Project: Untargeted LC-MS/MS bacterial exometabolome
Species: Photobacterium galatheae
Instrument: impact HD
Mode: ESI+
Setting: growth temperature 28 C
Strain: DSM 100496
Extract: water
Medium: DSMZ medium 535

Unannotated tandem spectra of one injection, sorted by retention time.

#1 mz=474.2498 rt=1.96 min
72.0296 <57%>
102.0110 <41%>
156.0432 <64%>
169.0666 <50%>
197.1008 <72%>
209.0305 <77%>
214.0937 <96%>
216.0726 <75%>
243.1122 <100%>
244.0702 <47%>

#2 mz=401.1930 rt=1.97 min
70.0131 <11%>
72.0293 <23%>
116.0300 <53%>
117.0303 <6%>
127.0488 <6%>
159.0434 <100%>
160.0500 <12%>
187.0421 <54%>
215.1154 <8%>
241.0972 <7%>

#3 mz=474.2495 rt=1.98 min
110.0298 <43%>
156.0433 <68%>
169.0642 <46%>
170.0278 <35%>
197.1001 <73%>
209.0291 <61%>
214.0919 <63%>
216.0735 <68%>
243.1127 <100%>
244.0713 <62%>

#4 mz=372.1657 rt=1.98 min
83.9960 <30%>
86.0489 <51%>
87.9918 <8%>
102.0096 <13%>
129.0268 <26%>
130.0120 <19%>
134.0071 <27%>
141.0317 <7%>
148.0256 <25%>
197.1006 <100%>

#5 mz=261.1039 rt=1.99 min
70.0128 <10%>
91.0072 <16%>
98.9307 <100%>
107.0051 <40%>
116.9451 <35%>
134.9586 <41%>
136.0387 <47%>
152.9726 <18%>
154.0385 <26%>
155.0478 <15%>

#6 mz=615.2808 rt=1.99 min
129.0640 <13%>
150.0242 <11%>
209.0656 <9%>
240.1113 <14%>
247.0892 <100%>
248.0921 <14%>
249.0863 <7%>
351.1537 <14%>
369.1628 <17%>
615.2827 <25%>

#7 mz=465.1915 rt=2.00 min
102.0102 <11%>
116.0290 <13%>
130.0123 <24%>
136.0385 <100%>
137.0430 <9%>
147.0412 <17%>
159.0434 <19%>
187.0421 <11%>
279.1175 <10%>
339.1034 <11%>

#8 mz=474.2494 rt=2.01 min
72.0296 <58%>
102.0104 <55%>
110.0287 <75%>
156.0433 <77%>
197.1008 <63%>
209.0298 <77%>
214.0938 <83%>
216.0728 <71%>
217.0568 <56%>
243.1116 <100%>

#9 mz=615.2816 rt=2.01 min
129.0643 <12%>
150.0239 <7%>
222.0981 <8%>
240.1116 <16%>
247.0892 <100%>
248.0909 <11%>
351.1537 <14%>
369.1650 <15%>
466.2215 <6%>
615.2829 <27%>

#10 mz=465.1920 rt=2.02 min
83.9960 <12%>
102.0113 <11%>
116.0290 <17%>
130.0114 <22%>
136.0385 <100%>
147.0418 <9%>
159.0433 <11%>
241.0591 <8%>
279.1165 <9%>
339.1054 <8%>

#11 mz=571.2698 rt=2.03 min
70.0131 <11%>
130.0129 <8%>
187.0788 <100%>
188.0818 <12%>
227.0788 <11%>
240.0764 <8%>
258.0892 <8%>
268.0746 <32%>
286.0860 <21%>
367.1483 <7%>

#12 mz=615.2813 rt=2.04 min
129.0637 <18%>
150.0236 <10%>
209.0656 <10%>
240.1115 <18%>
247.0891 <100%>
248.0931 <18%>
249.0890 <7%>
351.1543 <12%>
369.1660 <22%>
615.2809 <29%>

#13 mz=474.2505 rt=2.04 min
110.0287 <51%>
132.0626 <50%>
156.0434 <75%>
197.1025 <50%>
209.0295 <65%>
214.0924 <69%>
216.0729 <46%>
217.0570 <100%>
243.1121 <77%>
245.0544 <78%>

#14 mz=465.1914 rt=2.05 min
83.9963 <11%>
102.0116 <14%>
116.0294 <21%>
130.0112 <17%>
136.0388 <100%>
137.0416 <13%>
147.0412 <11%>
159.0439 <18%>
279.1176 <10%>
339.1018 <15%>

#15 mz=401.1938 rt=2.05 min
72.0288 <32%>
83.9965 <15%>
86.0478 <16%>
116.0293 <50%>
129.0618 <13%>
143.0830 <31%>
159.0430 <100%>
187.0422 <70%>
215.1122 <21%>
319.0459 <20%>

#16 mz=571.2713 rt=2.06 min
72.0284 <8%>
185.0266 <10%>
187.0787 <100%>
188.0811 <11%>
240.0760 <10%>
258.0905 <12%>
268.0735 <35%>
269.0769 <9%>
286.0838 <25%>
367.1499 <12%>

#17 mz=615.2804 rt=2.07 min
129.0635 <14%>
150.0243 <10%>
209.0646 <8%>
240.1119 <15%>
247.0893 <100%>
248.0936 <15%>
286.1201 <7%>
351.1531 <12%>
369.1645 <18%>
615.2834 <25%>

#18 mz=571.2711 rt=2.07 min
185.0257 <15%>
187.0782 <100%>
188.0819 <13%>
240.0736 <10%>
258.0885 <6%>
268.0727 <42%>
269.0739 <7%>
286.0849 <20%>
339.1550 <8%>
367.1503 <8%>

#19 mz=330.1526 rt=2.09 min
83.9973 <4%>
86.0500 <10%>
104.9897 <34%>
113.0657 <6%>
126.0164 <5%>
141.0658 <28%>
149.0250 <100%>
150.0295 <4%>
169.0654 <6%>
211.0809 <7%>

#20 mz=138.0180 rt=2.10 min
64.9849 <12%>
65.9844 <1%>
92.0030 <100%>
93.0064 <6%>
110.0168 <3%>
120.0042 <81%>
121.0076 <8%>

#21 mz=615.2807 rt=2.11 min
129.0639 <11%>
150.0239 <10%>
209.0655 <8%>
240.1118 <15%>
247.0896 <100%>
248.0909 <11%>
351.1537 <11%>
369.1651 <19%>
466.2259 <5%>
615.2819 <22%>

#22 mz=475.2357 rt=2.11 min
102.0102 <34%>
110.0287 <60%>
132.0630 <35%>
156.0432 <100%>
197.1021 <37%>
209.0295 <82%>
215.0774 <56%>
217.0568 <98%>
243.1120 <62%>
245.0546 <69%>

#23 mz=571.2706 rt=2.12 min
185.0256 <15%>
187.0783 <100%>
188.0817 <8%>
240.0743 <8%>
258.0878 <11%>
268.0735 <44%>
269.0762 <10%>
286.0849 <30%>
339.1511 <9%>
367.1496 <13%>

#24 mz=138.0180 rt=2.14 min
64.9852 <14%>
92.0033 <100%>
93.0064 <7%>
110.0171 <3%>
120.0041 <76%>
121.0077 <7%>

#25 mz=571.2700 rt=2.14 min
72.0299 <9%>
187.0789 <100%>
188.0827 <10%>
240.0744 <9%>
258.0863 <12%>
268.0733 <47%>
269.0739 <8%>
286.0844 <31%>
339.1543 <9%>
367.1498 <12%>

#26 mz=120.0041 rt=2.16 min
64.9856 <38%>
65.9866 <10%>
74.9714 <6%>
80.9965 <5%>
90.9956 <5%>
92.0035 <100%>
93.0062 <22%>
94.0037 <5%>
110.0186 <8%>
120.0038 <30%>

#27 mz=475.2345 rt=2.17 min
72.0293 <22%>
102.0115 <39%>
156.0438 <24%>
197.1009 <28%>
209.0298 <23%>
215.0773 <34%>
217.0570 <100%>
243.1111 <38%>
245.0548 <79%>
316.1338 <19%>

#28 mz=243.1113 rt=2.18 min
83.9957 <100%>
86.0486 <80%>
98.9305 <38%>
116.9468 <19%>
120.0040 <21%>
132.0631 <20%>
134.9598 <13%>
146.0364 <15%>
197.1002 <23%>
241.0986 <26%>

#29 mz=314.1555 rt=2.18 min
83.9963 <100%>
86.0488 <89%>
102.0123 <32%>
120.0041 <46%>
129.0272 <41%>
130.0120 <50%>
142.0495 <68%>
148.0253 <29%>
149.0243 <68%>
197.1005 <79%>

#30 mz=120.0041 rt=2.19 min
64.9850 <46%>
65.9816 <5%>
90.9959 <5%>
92.0034 <100%>
93.0061 <10%>
120.0044 <12%>

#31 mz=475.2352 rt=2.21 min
72.0292 <24%>
86.0485 <24%>
102.0100 <40%>
156.0430 <28%>
197.1012 <26%>
215.0769 <56%>
217.0570 <100%>
243.1119 <35%>
245.0546 <94%>
316.1362 <24%>

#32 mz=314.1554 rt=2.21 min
72.0297 <37%>
83.9957 <100%>
86.0483 <78%>
102.0105 <36%>
129.0284 <33%>
130.0113 <60%>
142.0509 <85%>
148.0259 <49%>
149.0245 <53%>
197.1015 <75%>

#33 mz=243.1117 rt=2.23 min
69.0174 <6%>
83.9963 <100%>
84.9996 <5%>
86.0490 <69%>
98.9311 <9%>
116.9470 <4%>
129.0270 <13%>
132.0640 <10%>
197.1013 <21%>
241.0972 <5%>

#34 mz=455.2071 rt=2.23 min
70.0132 <15%>
83.9958 <6%>
102.0113 <4%>
167.0492 <7%>
169.1012 <7%>
195.0479 <8%>
213.0610 <7%>
215.1137 <100%>
216.1168 <15%>
241.0585 <5%>

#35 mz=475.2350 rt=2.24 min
102.0105 <41%>
156.0431 <25%>
197.1003 <28%>
215.0769 <50%>
217.0571 <100%>
237.0988 <25%>
243.1126 <36%>
245.0542 <82%>
316.1337 <32%>
378.1162 <44%>

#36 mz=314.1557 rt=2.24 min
72.0296 <44%>
83.9957 <97%>
86.0483 <77%>
102.0107 <39%>
129.0261 <37%>
130.0120 <100%>
142.0501 <94%>
148.0246 <55%>
149.0238 <87%>
197.1004 <67%>

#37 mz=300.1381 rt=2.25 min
84.9908 <11%>
86.0489 <12%>
112.9926 <27%>
113.0662 <34%>
130.0264 <21%>
136.0246 <69%>
141.0658 <100%>
169.0653 <59%>
170.0694 <8%>
211.0820 <52%>

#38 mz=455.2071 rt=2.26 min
70.0132 <17%>
83.9959 <6%>
102.0106 <3%>
167.0497 <9%>
169.1019 <7%>
195.0481 <7%>
213.0614 <7%>
215.1138 <100%>
216.1171 <11%>
241.0601 <4%>

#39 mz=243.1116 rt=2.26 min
69.0168 <3%>
83.9961 <100%>
84.9991 <5%>
86.0489 <71%>
87.0530 <3%>
98.9310 <4%>
116.9446 <3%>
129.0278 <13%>
132.0643 <13%>
197.1010 <16%>

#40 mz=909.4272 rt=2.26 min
169.1030 <2%>
215.1138 <100%>
216.1171 <11%>
217.1183 <1%>
338.1210 <4%>
409.1989 <2%>
437.1945 <3%>
455.2070 <45%>
456.2105 <10%>
457.2134 <2%>

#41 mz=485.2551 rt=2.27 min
83.9961 <5%>
86.0483 <17%>
129.0276 <10%>
132.0638 <21%>
197.1003 <100%>
198.1037 <11%>
215.1135 <7%>
225.0997 <30%>
243.1119 <64%>
244.1142 <8%>

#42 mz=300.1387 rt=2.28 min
84.9912 <10%>
86.0479 <16%>
110.0296 <9%>
112.9922 <24%>
113.0656 <47%>
132.0646 <9%>
136.0242 <57%>
141.0659 <100%>
169.0651 <61%>
211.0815 <51%>

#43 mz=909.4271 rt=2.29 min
169.1018 <2%>
215.1137 <100%>
216.1168 <11%>
217.1195 <1%>
338.1211 <5%>
409.1994 <2%>
437.1957 <2%>
455.2070 <44%>
456.2102 <10%>
457.2120 <2%>

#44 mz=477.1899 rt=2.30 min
86.0489 <11%>
215.1136 <44%>
217.0564 <11%>
237.0977 <41%>
263.0444 <20%>
281.0543 <16%>
378.1164 <83%>
379.1182 <12%>
412.0932 <12%>
477.1895 <100%>

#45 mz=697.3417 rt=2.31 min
70.0132 <2%>
169.1018 <3%>
215.1137 <100%>
216.1167 <11%>
241.0589 <2%>
338.1213 <4%>
409.1991 <1%>
455.2070 <12%>
456.2106 <3%>
493.1571 <3%>

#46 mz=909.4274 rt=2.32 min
169.1021 <2%>
215.1140 <100%>
216.1173 <11%>
241.0603 <1%>
338.1215 <5%>
409.2005 <2%>
437.1964 <2%>
455.2078 <43%>
456.2113 <11%>
457.2134 <2%>

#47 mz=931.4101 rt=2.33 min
215.1137 <11%>
216.1167 <3%>
378.1171 <2%>
455.2068 <3%>
456.2112 <3%>
475.2355 <2%>
477.1903 <100%>
478.1937 <23%>
479.1958 <4%>
493.1542 <1%>

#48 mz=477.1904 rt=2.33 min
215.1138 <49%>
216.1179 <9%>
235.0464 <13%>
237.0982 <38%>
263.0435 <17%>
281.0566 <12%>
378.1162 <74%>
379.1192 <15%>
412.0944 <14%>
477.1904 <100%>

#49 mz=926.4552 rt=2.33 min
215.1138 <96%>
216.1167 <11%>
338.1210 <6%>
437.1966 <3%>
455.2075 <59%>
456.2097 <14%>
475.2346 <3%>
477.1905 <100%>
478.1939 <9%>
493.1538 <3%>

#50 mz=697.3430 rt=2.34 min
70.0129 <2%>
169.1025 <3%>
213.0617 <2%>
215.1138 <100%>
216.1175 <11%>
241.0607 <2%>
338.1206 <4%>
455.2079 <12%>
456.2086 <3%>
493.1567 <9%>

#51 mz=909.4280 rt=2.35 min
169.1017 <1%>
215.1139 <100%>
216.1172 <11%>
241.0598 <1%>
338.1213 <6%>
409.1991 <2%>
437.1958 <2%>
455.2078 <43%>
456.2108 <11%>
457.2137 <2%>

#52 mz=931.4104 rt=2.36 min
215.1140 <12%>
216.1166 <3%>
378.1179 <1%>
455.2081 <4%>
456.2107 <3%>
475.2345 <2%>
477.1906 <100%>
478.1938 <23%>
479.1952 <4%>
493.1558 <2%>

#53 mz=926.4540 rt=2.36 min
215.1139 <100%>
216.1171 <11%>
338.1225 <5%>
455.2073 <59%>
456.2112 <13%>
457.2141 <3%>
475.2344 <4%>
477.1904 <99%>
478.1939 <10%>
493.1560 <4%>

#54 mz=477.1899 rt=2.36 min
215.1140 <47%>
217.0564 <14%>
235.0461 <11%>
237.0981 <45%>
263.0443 <20%>
281.0565 <17%>
378.1170 <78%>
379.1199 <17%>
412.0948 <14%>
477.1907 <100%>

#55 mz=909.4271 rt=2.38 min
169.1020 <2%>
215.1136 <100%>
216.1171 <11%>
241.0587 <2%>
338.1209 <5%>
409.1979 <2%>
437.1962 <2%>
455.2073 <37%>
456.2107 <9%>
457.2129 <2%>

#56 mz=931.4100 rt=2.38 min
215.1133 <11%>
216.1167 <3%>
378.1142 <2%>
455.2077 <4%>
456.2090 <2%>
475.2341 <5%>
477.1903 <100%>
478.1935 <24%>
479.1959 <4%>
493.1562 <1%>

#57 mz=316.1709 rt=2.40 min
70.0132 <7%>
72.0295 <12%>
86.0487 <36%>
116.0298 <51%>
128.0682 <8%>
130.0121 <7%>
149.0253 <17%>
159.0787 <8%>
173.0977 <100%>
174.1006 <8%>

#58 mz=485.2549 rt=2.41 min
83.9965 <12%>
86.0485 <23%>
132.0640 <66%>
133.0674 <6%>
141.0288 <4%>
197.1008 <97%>
198.1043 <11%>
225.0996 <14%>
243.1119 <100%>
244.1142 <14%>

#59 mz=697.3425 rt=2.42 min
70.0130 <3%>
169.1015 <2%>
215.1137 <100%>
216.1173 <12%>
243.1128 <2%>
338.1212 <4%>
452.1760 <2%>
453.1886 <8%>
455.2075 <12%>
456.2105 <3%>

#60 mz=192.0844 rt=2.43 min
92.9980 <35%>
95.0148 <15%>
105.0002 <25%>
132.0177 <100%>
146.0369 <25%>
147.0467 <26%>
150.0320 <35%>
159.0453 <23%>
162.0711 <24%>
192.0862 <26%>

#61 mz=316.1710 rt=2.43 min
70.0129 <12%>
83.9961 <9%>
86.0493 <44%>
104.9897 <18%>
110.0272 <8%>
116.0298 <63%>
128.0679 <13%>
129.0646 <8%>
149.0244 <32%>
173.0977 <100%>

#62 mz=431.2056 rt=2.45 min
86.0487 <100%>
116.0295 <84%>
129.0269 <23%>
159.0431 <52%>
175.0407 <51%>
185.0267 <32%>
197.1011 <59%>
203.0394 <49%>
205.0556 <52%>
229.1308 <21%>

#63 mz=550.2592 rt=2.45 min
235.0594 <73%>
294.1022 <16%>
304.0879 <71%>
322.0996 <100%>
323.1020 <17%>
389.1822 <17%>
407.1950 <30%>
417.1793 <29%>
435.1915 <32%>
550.2597 <13%>

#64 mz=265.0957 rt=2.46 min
70.0123 <19%>
83.9964 <17%>
84.0325 <22%>
103.0129 <11%>
116.0291 <20%>
120.0403 <100%>
121.0421 <13%>
129.0650 <11%>
151.9963 <20%>
265.0958 <17%>

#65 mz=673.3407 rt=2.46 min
86.0486 <18%>
116.0295 <21%>
159.0435 <17%>
197.1010 <14%>
205.0555 <100%>
229.1312 <15%>
298.1233 <37%>
316.1355 <30%>
429.1906 <20%>
431.2065 <30%>

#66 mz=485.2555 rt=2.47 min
83.9963 <18%>
86.0489 <31%>
132.0641 <86%>
133.0676 <7%>
141.0294 <4%>
197.1010 <100%>
198.1038 <12%>
225.0990 <7%>
243.1123 <97%>
244.1149 <12%>

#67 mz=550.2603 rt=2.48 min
235.0598 <74%>
294.1023 <17%>
304.0878 <67%>
322.0999 <100%>
323.1028 <16%>
389.1827 <16%>
407.1952 <24%>
417.1800 <24%>
435.1914 <30%>
550.2600 <12%>

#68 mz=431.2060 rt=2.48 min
86.0485 <100%>
116.0298 <81%>
157.0270 <19%>
159.0438 <42%>
175.0406 <40%>
185.0264 <27%>
197.1009 <46%>
203.0394 <39%>
205.0552 <30%>
229.1307 <17%>

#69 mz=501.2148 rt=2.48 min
83.9962 <27%>
86.0486 <22%>
102.0108 <46%>
130.0115 <29%>
148.0251 <46%>
197.1009 <100%>
198.1038 <12%>
225.0994 <18%>
241.0597 <49%>
259.0724 <61%>

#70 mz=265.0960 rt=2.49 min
70.0135 <20%>
83.9950 <9%>
84.0320 <18%>
86.0489 <21%>
103.0107 <11%>
116.0292 <17%>
120.0407 <100%>
176.9918 <15%>
187.0769 <9%>
195.0058 <20%>

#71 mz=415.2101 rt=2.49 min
86.0486 <40%>
116.0293 <63%>
130.0118 <47%>
132.0642 <15%>
143.0824 <18%>
169.0292 <30%>
187.0425 <100%>
188.0449 <11%>
197.1005 <13%>
272.1415 <11%>

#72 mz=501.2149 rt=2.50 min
83.9966 <40%>
86.0484 <27%>
102.0109 <62%>
130.0120 <42%>
148.0254 <54%>
197.1009 <100%>
198.1038 <12%>
225.0998 <16%>
241.0597 <54%>
259.0727 <67%>

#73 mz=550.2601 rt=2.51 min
235.0595 <65%>
294.1029 <18%>
304.0878 <63%>
322.1000 <100%>
323.1035 <15%>
389.1825 <14%>
407.1951 <24%>
417.1797 <26%>
435.1918 <30%>
550.2613 <10%>

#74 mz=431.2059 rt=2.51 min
86.0487 <72%>
116.0297 <43%>
159.0436 <20%>
170.0136 <13%>
175.0405 <21%>
185.0278 <16%>
197.1011 <100%>
203.0399 <29%>
205.0556 <34%>
225.0990 <18%>

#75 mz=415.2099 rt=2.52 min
86.0486 <52%>
116.0293 <75%>
130.0114 <39%>
132.0647 <31%>
143.0822 <27%>
159.0455 <15%>
169.0297 <23%>
187.0425 <100%>
197.1011 <18%>
243.1126 <18%>

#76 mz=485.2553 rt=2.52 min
83.9962 <17%>
86.0487 <30%>
132.0639 <83%>
133.0669 <6%>
197.1007 <89%>
198.1048 <13%>
216.0963 <6%>
225.1007 <9%>
243.1120 <100%>
244.1153 <13%>

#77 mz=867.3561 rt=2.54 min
226.0945 <7%>
311.1920 <13%>
326.1203 <7%>
331.1477 <10%>
444.2378 <12%>
636.3357 <17%>
769.3777 <100%>
770.3811 <39%>
771.3828 <10%>
867.3572 <62%>

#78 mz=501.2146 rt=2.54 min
83.9961 <37%>
86.0490 <28%>
102.0111 <51%>
130.0114 <42%>
148.0256 <45%>
197.1006 <100%>
198.1029 <13%>
225.1000 <15%>
241.0607 <40%>
259.0720 <49%>

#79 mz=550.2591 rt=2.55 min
229.1313 <37%>
235.0594 <67%>
241.0602 <17%>
244.0728 <16%>
294.1029 <16%>
304.0876 <57%>
322.0996 <100%>
407.1942 <26%>
417.1787 <25%>
435.1904 <26%>

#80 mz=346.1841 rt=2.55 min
72.0287 <27%>
86.0493 <33%>
127.0476 <14%>
141.0658 <21%>
142.0511 <27%>
144.0666 <26%>
155.0840 <18%>
183.0837 <47%>
187.0787 <100%>
201.0966 <38%>

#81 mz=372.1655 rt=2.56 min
83.9961 <100%>
86.0483 <77%>
102.0109 <50%>
129.0287 <27%>
132.0641 <73%>
167.0501 <72%>
195.0495 <55%>
197.1015 <31%>
213.0606 <30%>
243.1124 <26%>

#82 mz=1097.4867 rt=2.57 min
229.0946 <30%>
229.1313 <49%>
357.2013 <41%>
369.1296 <36%>
455.2077 <74%>
501.1910 <60%>
612.2263 <100%>
741.2733 <86%>
869.3337 <74%>
870.3371 <32%>

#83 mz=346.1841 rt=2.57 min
72.0295 <21%>
86.0495 <13%>
132.0625 <7%>
141.0659 <17%>
142.0497 <6%>
169.0658 <5%>
183.0811 <6%>
187.0785 <100%>
188.0828 <6%>
201.0966 <7%>

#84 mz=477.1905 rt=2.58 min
181.0674 <10%>
229.0948 <8%>
231.0497 <10%>
249.0625 <10%>
332.1066 <7%>
348.0731 <7%>
378.1164 <100%>
379.1192 <19%>
394.0832 <7%>
477.1908 <60%>

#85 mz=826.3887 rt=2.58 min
102.0113 <19%>
181.0676 <25%>
209.0660 <42%>
229.0948 <100%>
247.1072 <61%>
338.1205 <48%>
409.1980 <22%>
437.1945 <18%>
455.2076 <78%>
456.2111 <22%>

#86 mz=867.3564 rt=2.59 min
209.0670 <48%>
229.0949 <91%>
247.1073 <60%>
302.1172 <46%>
338.1235 <42%>
455.2097 <81%>
477.1906 <100%>
478.1959 <33%>
769.3807 <63%>
867.3536 <42%>

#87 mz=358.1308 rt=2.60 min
70.0130 <11%>
83.9964 <10%>
86.0492 <10%>
104.0091 <12%>
116.0299 <69%>
132.0645 <10%>
167.0496 <100%>
168.0517 <7%>
197.1021 <9%>
201.0963 <10%>

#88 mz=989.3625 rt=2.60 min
229.0945 <9%>
247.1077 <8%>
455.2073 <8%>
475.1783 <10%>
546.2374 <7%>
774.2998 <9%>
872.2817 <9%>
891.3841 <45%>
892.3892 <19%>
989.3629 <100%>

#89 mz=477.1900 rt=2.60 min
86.0481 <7%>
116.0301 <9%>
181.0684 <7%>
207.0875 <12%>
231.0504 <12%>
249.0613 <9%>
292.1121 <9%>
378.1162 <100%>
379.1200 <21%>
477.1906 <60%>

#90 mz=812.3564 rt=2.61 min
102.0106 <19%>
181.0671 <25%>
183.0838 <20%>
209.0662 <36%>
229.0947 <100%>
247.1070 <48%>
338.1216 <41%>
360.2006 <12%>
409.1973 <17%>
455.2060 <54%>

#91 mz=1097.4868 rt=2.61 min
229.0950 <62%>
229.1306 <58%>
247.1075 <37%>
357.2042 <37%>
455.2084 <100%>
477.1890 <41%>
501.1878 <46%>
612.2257 <57%>
741.2730 <69%>
869.3350 <60%>

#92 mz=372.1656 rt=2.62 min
83.9957 <96%>
86.0487 <92%>
110.0288 <25%>
132.0638 <69%>
167.0494 <100%>
177.0358 <30%>
195.0493 <58%>
197.1011 <40%>
213.0614 <34%>
243.1123 <30%>

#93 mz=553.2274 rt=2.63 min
83.9962 <9%>
120.0405 <53%>
121.0442 <5%>
166.0544 <100%>
167.0575 <12%>
231.0895 <67%>
232.0928 <10%>
259.0859 <4%>
277.0995 <78%>
278.1028 <14%>

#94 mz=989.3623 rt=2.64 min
277.0963 <13%>
397.1992 <11%>
441.1656 <17%>
453.1547 <11%>
475.1767 <13%>
645.2515 <14%>
872.2738 <12%>
891.3819 <61%>
892.3914 <25%>
989.3657 <100%>

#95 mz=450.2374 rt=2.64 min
86.0489 <21%>
128.0681 <100%>
171.0818 <15%>
175.0764 <19%>
185.1004 <17%>
195.0853 <14%>
213.0982 <23%>
217.0934 <22%>
230.1156 <26%>
330.1891 <19%>

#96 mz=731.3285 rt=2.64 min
181.0663 <30%>
209.0656 <28%>
229.0951 <80%>
229.1309 <32%>
230.0944 <25%>
266.0937 <37%>
338.1232 <29%>
351.1894 <67%>
397.2013 <32%>
419.1805 <100%>

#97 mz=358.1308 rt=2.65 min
83.9960 <29%>
86.0490 <51%>
116.0294 <73%>
120.0403 <94%>
129.0640 <33%>
132.0636 <29%>
163.0426 <27%>
166.0537 <42%>
167.0499 <100%>
201.0948 <25%>

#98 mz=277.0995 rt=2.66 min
83.9963 <19%>
86.0494 <4%>
103.0109 <6%>
120.0406 <100%>
121.0437 <10%>
131.0106 <2%>
149.0244 <2%>
166.0542 <13%>
186.0619 <4%>
231.0909 <2%>

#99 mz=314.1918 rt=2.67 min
86.0485 <8%>
98.0514 <13%>
112.0705 <30%>
116.0293 <13%>
149.0253 <14%>
155.0838 <100%>
169.0667 <12%>
169.1016 <17%>
197.1005 <7%>
201.0957 <49%>

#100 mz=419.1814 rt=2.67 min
86.0487 <7%>
116.0289 <6%>
120.0420 <7%>
143.0836 <6%>
159.0565 <7%>
188.0410 <12%>
209.0299 <6%>
306.0905 <100%>
307.0920 <17%>
419.1811 <52%>
